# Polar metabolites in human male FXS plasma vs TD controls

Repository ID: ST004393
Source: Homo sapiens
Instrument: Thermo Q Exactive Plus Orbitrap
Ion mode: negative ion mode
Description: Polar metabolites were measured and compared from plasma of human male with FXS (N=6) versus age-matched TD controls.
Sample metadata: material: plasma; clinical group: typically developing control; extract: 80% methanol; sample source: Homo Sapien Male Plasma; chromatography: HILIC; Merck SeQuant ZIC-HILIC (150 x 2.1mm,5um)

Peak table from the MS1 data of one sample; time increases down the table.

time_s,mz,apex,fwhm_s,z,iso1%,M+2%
334,150.016,1.9e5,14,-,-,-
334,199.073,1.8e5,17,-,-,-
334,182.046,1.7e5,16,-,-,-
334,203.057,1.6e5,30,-,-,-
334,128.030,1.4e5,6,-,-,-
334,215.093,1.3e5,30,-,-,-
334,218.104,1.2e5,7,-,-,-
334,190.062,1.2e5,9,-,-,-
334,158.054,1.2e5,13,-,-,-
334,220.084,1.1e5,5,-,-,-
334,97.003,1.1e5,7,-,-,-
334,217.073,1.1e5,21,-,-,-
334,149.035,1.1e5,34,-,-,-
334,213.078,1.1e5,36,-,-,-
334,227.068,1.1e5,4,-,-,-
334,170.046,1.0e5,13,-,-,-
334,136.014,1.0e5,7,-,-,-
334,217.083,1.0e5,19,-,-,-
334,147.055,9.4e4,30,-,-,-
334,155.045,8.8e4,9,-,-,-
334,93.045,8.2e4,13,-,-,-
334,149.071,8.2e4,9,-,-,-
334,174.041,7.8e4,7,-,-,-
334,167.045,6.5e4,6,-,-,-
335,284.063,2.1e5,13,2,27,-
335,155.009,2.1e5,14,-,-,-
335,307.048,1.4e5,16,-,-,-
335,201.113,7.4e4,9,-,-,-
335,339.123,7.3e4,13,-,-,-
335,128.080,6.6e4,13,-,-,-
336,380.978,8.9e4,17,-,-,-
337,279.060,2.5e5,11,-,-,-
337,198.071,1.5e5,14,-,-,-
337,153.002,9.3e4,10,-,-,-
337,196.072,9.2e4,17,-,-,-
337,303.000,2.0e5,14,-,-,-
338,379.978,5.3e5,17,-,-,-
338,304.053,2.8e5,14,1,6,-
338,361.968,2.0e5,16,1,18,10
338,149.994,7.9e4,28,-,-,-
338,304.005,7.3e4,10,-,-,-
338,164.034,6.7e4,6,-,-,-
340,133.051,6.1e5,4,-,-,-
340,137.103,5.5e5,17,-,-,-
340,112.984,5.0e5,133,-,-,-
340,129.031,2.3e5,27,-,-,-
340,266.090,8.6e4,15,-,-,-
340,165.066,8.0e4,37,-,-,-
341,130.040,5.5e5,7,-,-,-
341,169.097,4.2e5,90,-,-,-
341,303.998,1.5e5,15,-,-,-
341,96.044,8.3e4,21,-,-,-
341,126.055,7.7e4,21,-,-,-
341,136.014,7.5e4,10,-,-,-
341,315.082,6.6e4,14,2,48,-
341,218.104,6.4e4,10,-,-,-
342,178.071,1.7e5,18,-,-,-
342,150.039,1.1e5,16,-,-,-
342,140.985,1.1e5,14,-,-,-
342,294.179,7.4e4,102,-,-,-
344,116.070,5.9e5,20,-,-,-
344,193.090,1.2e5,40,-,-,-
344,354.107,9.0e4,12,-,-,-
344,245.078,9.0e4,11,-,-,-
344,343.064,8.7e4,24,-,-,-
344,265.094,8.1e4,14,-,-,-
344,320.162,7.6e4,10,-,-,-
344,381.975,7.3e4,21,-,-,-
344,197.082,6.8e4,10,-,-,-
344,197.092,6.6e4,10,-,-,-
345,154.057,4.0e5,14,-,-,-
345,166.017,2.0e5,100,-,-,-
345,215.093,1.0e5,26,-,-,-
345,310.097,8.9e4,11,1,14,-
345,190.062,7.3e4,6,-,-,-
345,170.081,6.4e4,21,-,-,-
346,267.066,6.9e4,28,-,-,-
347,322.009,6.4e5,14,1,10,14
347,133.051,6.0e5,9,-,-,-
347,154.061,1.6e5,100,-,-,-
347,313.093,1.6e5,14,-,-,-
347,238.128,1.5e5,88,-,-,-
347,328.023,1.2e5,13,1,8,-
348,225.064,3.7e5,16,-,-,-
348,116.049,2.5e5,13,-,-,-
348,155.035,9.0e4,6,-,-,-
348,220.101,7.4e4,30,-,-,-
348,142.065,6.7e4,9,-,-,-
348,429.155,3.0e5,12,1,24,-
350,126.019,6.1e5,14,-,-,-
350,187.072,1.6e5,13,-,-,-
350,185.056,1.1e5,16,-,-,-
350,455.026,1.1e5,11,1,19,-
350,437.015,9.1e4,12,1,24,10
350,115.050,7.5e4,19,-,-,-
350,235.073,6.4e4,21,-,-,-
351,158.060,2.5e5,21,-,-,-
351,132.029,9.6e4,11,-,-,-
351,411.090,8.9e4,94,-,-,-
351,317.996,7.4e4,10,-,-,-
